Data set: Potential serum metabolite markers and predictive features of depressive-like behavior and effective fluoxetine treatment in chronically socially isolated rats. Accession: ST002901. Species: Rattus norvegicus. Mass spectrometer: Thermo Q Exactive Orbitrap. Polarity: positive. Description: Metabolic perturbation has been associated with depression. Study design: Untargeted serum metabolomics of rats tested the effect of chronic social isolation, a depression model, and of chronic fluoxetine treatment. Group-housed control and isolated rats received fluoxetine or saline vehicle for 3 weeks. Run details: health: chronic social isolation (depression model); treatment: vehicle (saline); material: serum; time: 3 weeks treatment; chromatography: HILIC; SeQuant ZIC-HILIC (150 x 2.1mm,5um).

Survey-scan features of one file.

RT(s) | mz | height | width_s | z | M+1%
93 | 60.0445 | 9.0e5 | 23 | - | -
93 | 130.0648 | 8.7e5 | 20 | - | -
93 | 146.0807 | 8.0e5 | 13 | - | -
93 | 125.0705 | 6.3e5 | 13 | - | -
93 | 158.0807 | 4.4e5 | 13 | - | -
93 | 152.0701 | 3.5e5 | 13 | - | -
93 | 120.0440 | 3.4e5 | 10 | - | -
93 | 209.0914 | 3.1e5 | 10 | - | -
93 | 202.1067 | 3.1e5 | 13 | - | -
93 | 198.1119 | 2.9e5 | 20 | - | -
93 | 144.1015 | 2.7e5 | 13 | - | -
93 | 155.0810 | 2.7e5 | 13 | - | -
93 | 285.0746 | 2.6e5 | 19 | - | -
93 | 137.0705 | 2.4e5 | 13 | - | -
93 | 141.1018 | 2.3e5 | 13 | - | -
93 | 112.0754 | 2.3e5 | 13 | - | -
93 | 391.2097 | 2.3e5 | 16 | - | -
93 | 130.0495 | 2.3e5 | 13 | - | -
93 | 188.0911 | 2.2e5 | 16 | - | -
93 | 212.1274 | 2.0e5 | 20 | - | -
93 | 373.1992 | 1.9e5 | 13 | - | -
93 | 251.1378 | 1.9e5 | 20 | - | -
93 | 211.1069 | 1.8e5 | 16 | - | -
93 | 181.0965 | 1.6e5 | 23 | - | -
93 | 125.0957 | 1.6e5 | 13 | - | -
93 | 142.0858 | 1.5e5 | 13 | - | -
93 | 136.0753 | 1.5e5 | 13 | - | -
93 | 227.1381 | 1.4e5 | 20 | - | -
93 | 244.1172 | 1.4e5 | 16 | - | -
93 | 80.0493 | 1.4e5 | 13 | - | -
93 | 391.2830 | 1.4e5 | 10 | - | -
93 | 144.0651 | 1.3e5 | 23 | - | -
93 | 79.0412 | 1.3e5 | 13 | - | -
93 | 255.1116 | 1.3e5 | 23 | - | -
93 | 393.2253 | 1.2e5 | 10 | - | -
93 | 148.0752 | 1.2e5 | 13 | - | -
93 | 170.0806 | 1.1e5 | 23 | - | -
93 | 301.1171 | 1.1e5 | 26 | - | -
93 | 140.0701 | 1.1e5 | 23 | - | -
93 | 156.1014 | 1.1e5 | 23 | - | -
93 | 216.1223 | 9.2e4 | 36 | - | -
93 | 132.0803 | 9.0e4 | 20 | - | -
93 | 214.1067 | 8.9e4 | 26 | - | -
93 | 83.0506 | 6.7e4 | 52 | - | -
93 | 288.1794 | 6.5e4 | 20 | - | -
93 | 226.1066 | 5.8e4 | 37 | - | -
93 | 137.0593 | 5.3e4 | 16 | - | -
93 | 83.0661 | 4.6e4 | 16 | - | -
93 | 145.1007 | 4.5e4 | 16 | - | -
93 | 232.1171 | 4.2e4 | 26 | - | -
96 | 111.0550 | 1.4e6 | 13 | - | -
96 | 162.0545 | 1.3e6 | 13 | - | -
96 | 160.0752 | 1.1e6 | 10 | - | -
96 | 388.2526 | 4.6e5 | 16 | - | -
96 | 169.0966 | 3.4e5 | 16 | - | -
96 | 213.1227 | 2.4e5 | 13 | - | -
96 | 141.0655 | 2.3e5 | 20 | - | -
96 | 128.1066 | 1.9e5 | 16 | - | -
96 | 128.0702 | 1.7e5 | 20 | - | -
96 | 76.0392 | 1.6e5 | 16 | - | -
96 | 282.1327 | 1.6e5 | 13 | - | -
96 | 110.0598 | 1.3e5 | 13 | - | -
96 | 245.0909 | 7.7e4 | 23 | - | -
96 | 358.2069 | 7.2e4 | 13 | - | -
96 | 182.0087 | 2.5e4 | 37 | - | -
100 | 104.0703 | 5.6e5 | 13 | - | -
100 | 151.0862 | 2.1e5 | 16 | - | -
100 | 225.1226 | 1.9e5 | 13 | - | -
100 | 271.1100 | 9.8e4 | 13 | - | -
100 | 368.3511 | 7.7e4 | 20 | - | -
103 | 134.0960 | 2.6e5 | 10 | - | -
103 | 177.1017 | 2.0e5 | 16 | - | -
103 | 299.1379 | 1.3e5 | 19 | - | -
103 | 240.1413 | 1.3e5 | 23 | - | -
103 | 204.0685 | 1.3e5 | 16 | - | -
103 | 135.0912 | 8.5e4 | 23 | - | -
103 | 139.0491 | 7.0e4 | 10 | - | -
106 | 116.0703 | 1.4e6 | 26 | - | -
106 | 136.0388 | 1.2e6 | 10 | - | -
106 | 184.0963 | 8.1e5 | 13 | - | -
106 | 84.0571 | 7.0e5 | 29 | - | -
106 | 149.1070 | 4.9e5 | 13 | - | -
106 | 74.0962 | 3.6e5 | 80 | - | -
106 | 96.0441 | 2.3e5 | 10 | - | -
106 | 114.0910 | 2.3e5 | 13 | - | -
106 | 147.0912 | 2.2e5 | 16 | - | -
106 | 114.0659 | 1.5e5 | 98 | - | -
106 | 210.1481 | 1.4e5 | 23 | - | -
106 | 171.1123 | 1.2e5 | 13 | - | -
106 | 167.0811 | 8.1e4 | 16 | - | -
106 | 103.9549 | 6.1e4 | 39 | - | -
106 | 107.0601 | 4.3e4 | 29 | - | -
110 | 155.0527 | 1.1e6 | 13 | - | -
110 | 205.1329 | 9.4e5 | 20 | - | -
110 | 269.0943 | 5.5e5 | 13 | - | -
110 | 101.0707 | 1.7e5 | 59 | - | -
110 | 133.0756 | 1.4e5 | 16 | - | -
110 | 207.1485 | 1.2e5 | 26 | - | -
110 | 100.0390 | 4.4e4 | 50 | - | -
110 | 131.0810 | 4.3e4 | 26 | - | -
110 | 105.0441 | 2.8e4 | 16 | - | -
113 | 245.1487 | 7.9e5 | 10 | - | -
113 | 255.0642 | 3.1e5 | 13 | - | -
113 | 476.3049 | 2.0e5 | 10 | - | -
113 | 83.0395 | 6.6e4 | 36 | - | -
116 | 130.0648 | 1.3e6 | 13 | - | -
116 | 162.0544 | 1.3e6 | 10 | - | -
116 | 475.3335 | 4.3e5 | 10 | - | -
116 | 199.1070 | 2.5e5 | 13 | - | -
116 | 102.0547 | 1.2e5 | 26 | - | -
116 | 139.1186 | 7.5e4 | 55 | - | -
116 | 67.0290 | 4.0e4 | 20 | - | -
116 | 124.0997 | 3.5e4 | 33 | - | -
119 | 61.0397 | 9.4e5 | 92 | - | -
119 | 60.0445 | 5.9e5 | 26 | - | -
119 | 64.0158 | 3.6e5 | 59 | - | -
119 | 207.0453 | 3.6e5 | 36 | - | -
119 | 125.1069 | 3.5e5 | 13 | - | -
119 | 154.0770 | 3.4e5 | 16 | - | -
119 | 224.0587 | 1.8e5 | 13 | - | -
119 | 143.1175 | 1.4e5 | 16 | - | -
119 | 211.0604 | 1.3e5 | 29 | - | -
119 | 125.0092 | 1.2e5 | 26 | - | -
119 | 144.0565 | 9.8e4 | 26 | - | -
119 | 143.0725 | 6.5e4 | 29 | - | -
119 | 85.0604 | 4.2e4 | 55 | - | -
123 | 408.2032 | 1.3e6 | 10 | - | -
123 | 224.0741 | 1.3e6 | 26 | 1 | 8
123 | 115.0538 | 6.8e5 | 19 | 1 | 9
123 | 221.1098 | 5.8e5 | 23 | - | -
123 | 224.0980 | 5.0e5 | 26 | - | -
123 | 643.4265 | 4.7e5 | 13 | - | -
123 | 207.0485 | 4.1e5 | 19 | - | -
123 | 207.0662 | 3.8e5 | 23 | - | -
123 | 224.0619 | 3.0e5 | 23 | - | -
123 | 221.1280 | 2.3e5 | 26 | - | -
123 | 125.0102 | 1.9e5 | 23 | - | -
123 | 172.0877 | 1.8e5 | 32 | - | -
123 | 182.0361 | 1.7e5 | 23 | - | -
123 | 128.0815 | 1.6e5 | 19 | - | -
123 | 180.1013 | 1.4e5 | 13 | - | -
123 | 209.0434 | 1.4e5 | 23 | - | -
123 | 166.0341 | 1.4e5 | 23 | - | -
123 | 114.0100 | 1.3e5 | 16 | - | -
123 | 167.0385 | 1.2e5 | 26 | - | -
123 | 520.3306 | 1.1e5 | 13 | - | -
123 | 66.0338 | 9.3e4 | 95 | - | -
123 | 77.0373 | 8.3e4 | 19 | - | -
123 | 138.0094 | 6.9e4 | 26 | - | -
123 | 67.0535 | 4.6e4 | 29 | - | -
123 | 75.0219 | 4.4e4 | 29 | - | -
123 | 106.0523 | 4.3e4 | 95 | - | -
123 | 91.0532 | 4.3e4 | 19 | - | -
123 | 100.1118 | 3.7e4 | 109 | - | -
123 | 103.0530 | 3.3e4 | 29 | - | -
126 | 207.0467 | 4.7e5 | 26 | - | -
126 | 224.0651 | 4.1e5 | 19 | - | -
126 | 164.0735 | 3.9e5 | 10 | - | -
126 | 127.0532 | 6.4e4 | 16 | - | -
126 | 63.0221 | 4.8e4 | 29 | - | -
126 | 82.0525 | 4.5e4 | 99 | - | -
129 | 165.0461 | 1.2e6 | 23 | - | -
129 | 225.0807 | 1.2e6 | 23 | - | -
129 | 128.0617 | 8.4e5 | 26 | 1 | 11
129 | 151.0305 | 7.6e5 | 23 | 1 | 13
129 | 248.0829 | 7.1e5 | 19 | 1 | 14
129 | 138.9941 | 6.8e5 | 23 | - | -
129 | 141.0098 | 6.4e5 | 23 | - | -
129 | 129.0695 | 5.9e5 | 23 | 1 | 15
129 | 140.0258 | 5.1e5 | 19 | 1 | 12
129 | 154.0773 | 4.9e5 | 10 | 1 | 20
129 | 170.0807 | 4.9e5 | 20 | - | -
129 | 447.1584 | 4.2e5 | 19 | 1 | 30
129 | 227.0778 | 3.2e5 | 26 | - | -
129 | 219.1736 | 3.2e5 | 10 | - | -
129 | 143.0852 | 3.0e5 | 26 | - | -
129 | 144.0929 | 2.6e5 | 26 | - | -
129 | 309.1797 | 2.4e5 | 13 | - | -
129 | 168.0802 | 2.4e5 | 23 | - | -
129 | 116.0615 | 2.4e5 | 23 | - | -
129 | 143.0068 | 2.4e5 | 19 | - | -
129 | 167.0732 | 2.2e5 | 16 | - | -
129 | 130.0773 | 2.1e5 | 23 | - | -
129 | 152.0257 | 2.1e5 | 23 | - | -
129 | 178.0413 | 1.9e5 | 23 | - | -
129 | 136.0615 | 1.6e5 | 23 | - | -
129 | 140.9912 | 1.6e5 | 26 | - | -
129 | 101.0375 | 1.4e5 | 13 | - | -
129 | 170.0960 | 1.1e5 | 39 | - | -
129 | 458.2108 | 9.3e4 | 23 | - | -
129 | 89.0376 | 8.9e4 | 26 | - | -
129 | 285.0971 | 8.2e4 | 13 | - | -
129 | 171.0799 | 7.4e4 | 23 | - | -
129 | 144.0885 | 6.7e4 | 26 | - | -
129 | 542.8228 | 6.3e4 | 36 | - | -
129 | 98.9992 | 6.1e4 | 16 | - | -
129 | 106.0648 | 5.6e4 | 19 | - | -
129 | 82.0415 | 5.0e4 | 102 | - | -
129 | 67.0541 | 4.5e4 | 16 | - | -
132 | 84.0571 | 5.9e5 | 23 | - | -
132 | 67.0416 | 2.6e5 | 124 | - | -
132 | 224.1190 | 1.5e5 | 23 | - | -
132 | 85.0669 | 1.0e5 | 56 | - | -
132 | 83.0683 | 9.7e4 | 29 | - | -
139 | 295.1642 | 1.3e5 | 13 | - | -
139 | 226.1430 | 7.3e4 | 13 | - | -
139 | 158.0808 | 6.1e4 | 13 | - | -
139 | 100.0391 | 4.6e4 | 43 | - | -
139 | 158.0960 | 4.2e4 | 40 | - | -
139 | 255.0909 | 3.5e4 | 13 | - | -
139 | 83.0741 | 2.0e4 | 17 | - | -
142 | 134.0808 | 2.3e5 | 10 | - | -
142 | 160.0964 | 1.4e5 | 10 | - | -
142 | 145.0966 | 6.5e4 | 29 | - | -
142 | 126.0216 | 5.6e4 | 10 | - | -
142 | 254.0797 | 4.0e4 | 20 | - | -
142 | 633.2525 | 3.7e4 | 13 | - | -
142 | 253.1280 | 3.0e4 | 23 | - | -
142 | 109.0713 | 2.4e4 | 33 | - | -
142 | 285.3336 | 2.2e4 | 23 | - | -
145 | 146.9800 | 4.6e5 | 56 | - | -
145 | 386.1353 | 4.0e5 | 27 | 1 | 21
145 | 231.1332 | 3.6e5 | 13 | - | -
145 | 198.0757 | 1.5e5 | 36 | - | -
145 | 212.1024 | 1.5e5 | 10 | - | -
145 | 125.0706 | 1.4e5 | 13 | - | -
145 | 484.2197 | 6.7e4 | 10 | - | -
145 | 439.2763 | 6.1e4 | 13 | - | -
145 | 147.0913 | 5.9e4 | 13 | - | -
145 | 137.0594 | 5.5e4 | 13 | - | -
145 | 235.0893 | 5.3e4 | 36 | - | -
145 | 269.0947 | 4.8e4 | 33 | - | -
145 | 209.0915 | 4.8e4 | 23 | - | -
145 | 256.1006 | 3.5e4 | 20 | - | -
145 | 131.0893 | 3.0e4 | 36 | - | -
145 | 447.3816 | 3.0e4 | 30 | - | -
149 | 146.0808 | 1.3e6 | 13 | 1 | 5
149 | 104.1067 | 1.3e6 | 20 | - | -
149 | 144.9818 | 1.1e6 | 72 | - | -
149 | 217.1178 | 6.8e5 | 13 | 1 | 7
149 | 261.1438 | 4.7e5 | 13 | - | -
149 | 74.0963 | 4.1e5 | 62 | - | -
149 | 110.0598 | 3.4e5 | 13 | - | -
149 | 190.0164 | 2.6e5 | 13 | - | -
149 | 167.0733 | 2.1e5 | 13 | - | -
149 | 195.0760 | 1.5e5 | 13 | - | -
149 | 351.0156 | 1.1e5 | 13 | - | -
149 | 112.0754 | 9.1e4 | 13 | - | -
149 | 223.1437 | 8.6e4 | 17 | - | -
149 | 368.3512 | 8.5e4 | 13 | - | -
149 | 199.1073 | 7.2e4 | 17 | - | -
149 | 283.1258 | 7.0e4 | 10 | - | -
149 | 343.3389 | 6.7e4 | 40 | - | -
149 | 367.3382 | 5.8e4 | 33 | - | -
149 | 151.0962 | 4.9e4 | 30 | - | -
149 | 118.1224 | 4.5e4 | 46 | - | -
149 | 141.1131 | 4.4e4 | 59 | - | -
149 | 108.0805 | 3.9e4 | 33 | - | -
149 | 67.0291 | 2.4e4 | 33 | - | -
149 | 368.1245 | 2.4e4 | 13 | - | -
149 | 326.3771 | 2.3e4 | 23 | - | -
149 | 61.0479 | 2.3e4 | 30 | - | -
149 | 168.1226 | 2.2e4 | 23 | - | -
149 | 89.0424 | 2.1e4 | 27 | - | -
152 | 281.1488 | 5.4e5 | 13 | - | -
152 | 244.1173 | 1.3e5 | 43 | - | -
152 | 202.1070 | 1.0e5 | 13 | - | -
152 | 162.0757 | 9.9e4 | 17 | - | -
152 | 126.0547 | 4.9e4 | 33 | - | -
152 | 122.0841 | 3.0e4 | 36 | - | -
155 | 86.0598 | 1.2e6 | 23 | - | -
155 | 132.1016 | 6.0e5 | 27 | - | -
155 | 307.0738 | 2.6e5 | 13 | - | -
155 | 168.0764 | 2.1e5 | 13 | - | -
155 | 140.0703 | 1.8e5 | 13 | - | -
155 | 267.0967 | 1.7e5 | 17 | - | -
155 | 250.1465 | 1.6e5 | 10 | - | -
155 | 264.1434 | 1.2e5 | 30 | - | -
155 | 331.9859 | 1.2e5 | 10 | - | -
155 | 245.1125 | 1.2e5 | 13 | - | -
155 | 112.0503 | 1.1e5 | 36 | - | -
155 | 154.0607 | 1.1e5 | 13 | - | -
155 | 229.1177 | 9.8e4 | 23 | - | -
155 | 627.5329 | 8.0e4 | 40 | 1 | 50
155 | 126.0659 | 7.5e4 | 20 | - | -
155 | 608.3835 | 7.3e4 | 13 | - | -
155 | 250.1278 | 6.4e4 | 20 | - | -
155 | 260.1486 | 5.8e4 | 13 | - | -
155 | 186.0757 | 5.7e4 | 30 | - | -
155 | 262.1276 | 5.0e4 | 33 | - | -
155 | 887.5596 | 3.3e4 | 36 | - | -
155 | 128.1067 | 3.2e4 | 40 | - | -
155 | 226.1065 | 3.1e4 | 27 | - | -
155 | 278.1588 | 3.0e4 | 36 | - | -
155 | 151.0750 | 2.7e4 | 20 | - | -
155 | 599.5008 | 2.5e4 | 27 | - | -
155 | 246.1329 | 2.4e4 | 30 | - | -
155 | 165.1019 | 2.2e4 | 23 | - | -
155 | 322.1306 | 2.0e4 | 20 | - | -
159 | 206.1018 | 1.6e5 | 13 | - | -
159 | 626.4606 | 1.1e5 | 13 | - | -
159 | 120.0805 | 7.7e4 | 20 | - | -
159 | 116.1067 | 7.0e4 | 112 | - | -
159 | 85.0395 | 5.2e4 | 13 | - | -
159 | 215.1022 | 4.6e4 | 26 | - | -
159 | 243.1332 | 3.3e4 | 27 | - | -
159 | 133.0757 | 3.2e4 | 27 | - | -
159 | 83.0438 | 2.2e4 | 30 | - | -
159 | 131.1621 | 2.1e4 | 30 | - | -
159 | 182.1172 | 1.8e4 | 20 | - | -
162 | 170.0807 | 1.1e6 | 10 | - | -
162 | 132.0475 | 4.0e5 | 13 | - | -
162 | 90.0370 | 3.2e5 | 13 | - | -
162 | 172.0398 | 2.7e5 | 13 | - | -
162 | 373.1335 | 2.0e5 | 13 | - | -
162 | 375.1302 | 7.9e4 | 13 | - | -
162 | 81.0464 | 6.5e4 | 23 | - | -
162 | 180.1015 | 3.6e4 | 36 | - | -
162 | 212.1487 | 3.1e4 | 36 | - | -
162 | 249.1050 | 2.8e4 | 13 | - | -
162 | 68.0495 | 2.4e4 | 27 | - | -
165 | 129.0655 | 1.2e6 | 13 | - | -
165 | 251.0842 | 9.6e5 | 10 | - | -
165 | 127.0387 | 6.7e5 | 13 | - | -
165 | 255.1331 | 5.4e5 | 13 | - | -
165 | 245.0946 | 4.9e5 | 13 | 1 | 10
165 | 144.0652 | 4.2e5 | 23 | 1 | 6
165 | 289.0908 | 3.7e5 | 13 | - | -
165 | 181.0967 | 2.7e5 | 13 | - | -
165 | 171.0841 | 2.6e5 | 16 | - | -
165 | 598.4297 | 2.1e5 | 13 | 1 | 30
165 | 173.0845 | 1.6e5 | 16 | - | -
165 | 242.0749 | 1.4e5 | 36 | - | -
165 | 228.1953 | 1.4e5 | 33 | - | -
165 | 124.0755 | 1.3e5 | 16 | - | -
165 | 259.1282 | 1.1e5 | 10 | - | -
165 | 152.0702 | 9.1e4 | 36 | - | -
165 | 209.1281 | 8.6e4 | 13 | - | -
165 | 210.1483 | 8.5e4 | 20 | - | -
165 | 384.1191 | 7.4e4 | 16 | - | -
165 | 384.3459 | 7.1e4 | 27 | - | -
165 | 652.4752 | 6.8e4 | 10 | - | -
165 | 272.1850 | 5.9e4 | 13 | - | -
165 | 241.0813 | 5.8e4 | 33 | - | -
165 | 188.0913 | 5.3e4 | 23 | - | -
165 | 142.0860 | 5.0e4 | 20 | - | -
165 | 195.0568 | 5.0e4 | 13 | - | -
165 | 344.1804 | 4.4e4 | 13 | - | -
165 | 87.0552 | 4.1e4 | 13 | - | -
165 | 200.0914 | 3.9e4 | 27 | - | -
165 | 123.0803 | 3.8e4 | 33 | - | -
165 | 236.0583 | 3.6e4 | 23 | - | -
165 | 227.1020 | 3.5e4 | 27 | - | -
165 | 304.1569 | 3.4e4 | 20 | - | -
165 | 299.1590 | 3.1e4 | 20 | - | -
165 | 107.0601 | 3.0e4 | 30 | - | -
165 | 189.0800 | 2.9e4 | 36 | - | -
165 | 71.0127 | 2.8e4 | 36 | - | -
165 | 182.0088 | 2.7e4 | 33 | - | -
165 | 282.2778 | 2.7e4 | 33 | - | -
165 | 132.0805 | 2.5e4 | 30 | - | -
165 | 124.0584 | 2.1e4 | 36 | - | -
165 | 169.0856 | 2.0e4 | 20 | - | -
165 | 200.1277 | 1.9e4 | 40 | - | -
165 | 142.1224 | 1.9e4 | 30 | - | -
169 | 139.0499 | 1.3e6 | 10 | - | -
169 | 132.1016 | 7.9e5 | 49 | 1 | 8
169 | 118.0860 | 7.4e5 | 40 | 1 | 5
169 | 226.1279 | 3.6e5 | 13 | - | -
169 | 140.0339 | 3.0e5 | 13 | - | -
169 | 105.0421 | 2.8e5 | 45 | - | -
169 | 301.1748 | 2.4e5 | 13 | 1 | 11
169 | 249.0895 | 1.6e5 | 13 | - | -
169 | 176.0913 | 1.4e5 | 16 | - | -
169 | 219.0945 | 1.4e5 | 13 | - | -
169 | 204.0862 | 1.0e5 | 30 | - | -
169 | 174.0758 | 8.5e4 | 16 | - | -
169 | 192.0470 | 8.0e4 | 19 | - | -
169 | 182.0808 | 5.1e4 | 16 | - | -
169 | 338.3408 | 4.8e4 | 33 | - | -
169 | 136.0755 | 3.8e4 | 13 | - | -
169 | 267.1710 | 3.6e4 | 33 | - | -
169 | 241.1175 | 2.9e4 | 23 | - | -
169 | 362.1794 | 2.0e4 | 20 | - | -
172 | 146.0597 | 6.4e5 | 10 | - | -
172 | 414.1300 | 3.6e5 | 16 | 1 | 19
172 | 208.0964 | 1.3e5 | 16 | - | -
172 | 558.3114 | 1.2e5 | 13 | - | -
172 | 168.0650 | 1.2e5 | 10 | - | -
172 | 303.1541 | 8.2e4 | 10 | - | -
172 | 214.1070 | 3.8e4 | 13 | - | -
172 | 876.5553 | 3.6e4 | 40 | - | -
175 | 166.0490 | 6.5e5 | 26 | - | -
175 | 60.0445 | 5.7e5 | 72 | - | -
175 | 213.1229 | 4.6e5 | 10 | - | -
175 | 148.0753 | 3.9e5 | 13 | - | -
175 | 466.3148 | 3.5e5 | 13 | - | -
175 | 175.1072 | 3.3e5 | 13 | - | -
175 | 171.0759 | 2.8e5 | 13 | - | -
175 | 199.1072 | 2.3e5 | 13 | - | -
